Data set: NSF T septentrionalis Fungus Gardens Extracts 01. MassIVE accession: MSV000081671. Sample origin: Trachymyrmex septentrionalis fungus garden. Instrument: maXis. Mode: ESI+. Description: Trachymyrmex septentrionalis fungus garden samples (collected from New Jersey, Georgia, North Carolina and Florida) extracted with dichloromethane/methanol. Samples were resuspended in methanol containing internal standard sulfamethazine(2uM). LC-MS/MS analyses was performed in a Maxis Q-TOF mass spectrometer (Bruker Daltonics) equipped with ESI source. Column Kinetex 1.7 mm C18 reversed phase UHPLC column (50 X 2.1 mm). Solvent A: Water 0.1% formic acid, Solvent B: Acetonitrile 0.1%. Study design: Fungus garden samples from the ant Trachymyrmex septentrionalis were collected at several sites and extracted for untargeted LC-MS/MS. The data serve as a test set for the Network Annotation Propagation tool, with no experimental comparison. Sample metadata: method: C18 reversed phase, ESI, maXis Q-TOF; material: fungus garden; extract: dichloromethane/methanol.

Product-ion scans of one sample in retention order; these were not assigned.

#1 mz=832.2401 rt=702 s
strong (>30%): 239.0946 299.0612 355.0687
medium (5-30%): 221.0845 225.0434 240.0978 281.0524 283.0562 285.0087 300.0625 301.0601 341.0172 344.9749 356.0712 357.0692 359.0280 360.0322 373.0832 400.9884 415.0369 416.0355 417.0339 418.9953 429.0848
weak (<5%): 207.0377 295.1043 361.0252 401.9843 430.0900

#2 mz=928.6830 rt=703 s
strong (>30%): 926.6696 928.6821
medium (5-30%): 301.0533 326.2573 355.0681 356.0686 357.0710 359.0255 361.0109 363.1661 373.0892 395.2409 407.2517 431.0953 591.2628 631.2531 816.5658 868.6578 873.6588 874.7081 893.5151 924.7121 925.5402 926.5391 926.7383
weak (<5%): 227.0401 229.1418 273.1972 291.2329 299.0619 324.1263 612.9397 866.6588 867.6920 869.6815 896.7464

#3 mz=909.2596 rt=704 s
strong (>30%): 221.0832 239.0930 299.0595 355.0700 356.0732 357.0652 359.0280 429.0908
medium (5-30%): 207.0320 225.0430 240.0958 241.0948 281.0525 285.0092 295.0995 300.0617 301.0692 341.0144 342.0188 343.0141 360.0288 361.0246 375.0759 415.0356 416.0365 417.0328 420.0085 430.0891 431.0842 432.0839 490.0536 503.1108 886.5526 887.5543 888.5590 905.5759

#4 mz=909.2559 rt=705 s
strong (>30%): 239.0954 299.0631 355.0694 356.0660 359.0290 429.0892 430.0872 905.5702
medium (5-30%): 221.0852 225.0406 226.0417 240.0957 281.0495 285.0103 287.0072 295.1004 300.0609 301.0625 303.0186 313.1096 341.0174 342.0154 357.0668 358.0721 360.0293 361.0246 415.0356 416.0377 431.0864 432.0901 489.0500 505.1004 886.5523 887.5625 888.5593 906.5794

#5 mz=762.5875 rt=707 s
strong (>30%): 650.4620 762.5862
medium (5-30%): 363.2028 502.4188 538.3370 539.3466 604.4639 651.4685
weak (<5%): 207.1348 290.1386 299.0579 324.1455 334.1347 380.2231 408.1945 418.2621 418.3023 429.0950 459.0090 465.2610 492.3369 494.3459 494.3851 498.3769 503.4098 520.3246 530.3940 606.4641 607.4673 652.4764 660.5233 725.5275 759.5755 759.8144 760.6072

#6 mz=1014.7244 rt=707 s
strong (>30%): 1014.7214
medium (5-30%): 237.0793 285.0204 297.0871 299.0602 301.0576 341.0166 355.0654 356.0845 357.0640 359.0402 360.0267 361.0229 371.0951 372.0981 373.0772 374.0760 375.0757 407.1821 429.0851 430.0846 432.0912 435.0576 875.7153 899.6827 925.5363 942.7283 953.7269 954.7376 955.7745 956.6019 956.7584 1011.1813 1011.7449 1012.7127 1012.8589

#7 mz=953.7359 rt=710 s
strong (>30%): 951.7239 953.7388
medium (5-30%): 276.1978 344.2250 380.1696 391.2503 405.2043 505.3529 563.5006 565.2670 617.4783 621.3538 631.2644 636.4153 641.4236 655.4827 657.5153 669.5161 671.4651 774.1049 819.7225 879.7291 889.7170 893.7193 893.8636 894.7239 895.7382 896.7382 897.7465 899.7109 900.7097 933.5450 950.2974 950.6716 950.7453 951.5225

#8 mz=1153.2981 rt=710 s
strong (>30%): 355.0685 356.0690 357.0681 359.0302 371.1021 372.1036 373.0996 429.0863 430.0871 431.0870
medium (5-30%): 223.0626 225.0470 239.0954 285.0099 287.0055 297.0961 298.0836 299.0611 300.0586 301.0612 358.0688 359.0607 360.0320 361.0258 362.0300 374.0984 375.0857 415.0296 432.0872 433.0847 446.1257 447.1195 448.1206 449.1152 505.1088 1151.2784

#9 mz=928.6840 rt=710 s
strong (>30%): 928.6852
medium (5-30%): 362.1607 363.1571 925.5298 926.5472 926.6670
weak (<5%): 281.1428 288.1601 380.1714 381.1742 392.1924 393.1186 394.2249 395.2363 503.4138 539.2311 559.4245 615.5246 631.2724 660.4794 683.2734 684.2930 868.6675 869.6815 870.6529 870.9766 871.6469 871.7070 873.7351 875.7156 909.5482 924.0210 925.6989 925.7850 926.8813 926.9296

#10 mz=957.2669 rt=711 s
strong (>30%): 895.7447 899.7098 900.7192 953.7385 954.7432 955.7523
medium (5-30%): 319.2070 405.2085 433.2402 575.5005 583.4677 617.4576 632.2634 637.5897 645.2641 659.1113 740.5336 768.6927 827.6168 833.6342 841.5700 850.6844 873.6229 875.6996 891.7573 896.7207 896.7661 897.7714 898.7472 901.5430 901.7116 912.6659 937.6152 942.5385 952.7249 954.6689

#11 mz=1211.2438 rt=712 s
strong (>30%): 1151.2903 1152.2766 1153.2765 1154.2854
medium (5-30%): 355.0666 608.9814 682.9853 817.9721 901.4694 1137.3516 1150.1068 1155.2727 1156.2689
weak (<5%): 359.0214 371.1634 542.1326 616.1379 691.1420 759.0238 1131.9994 1158.2491 1207.7374

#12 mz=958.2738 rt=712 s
strong (>30%): 899.7047 900.7249
medium (5-30%): 321.2456 406.1984 475.2892 487.9505 505.3292 554.0155 567.4958 585.4754 593.2753 598.4397 637.1784 672.3831 681.1728 771.5952 787.5287 811.8539 811.8918 815.5019 824.5630 830.4942 840.6124 888.7269 895.7444 896.2360 896.7496 897.7525 900.5858 901.7107 924.6217 929.5162 952.1346 955.6268 955.6857 956.7071
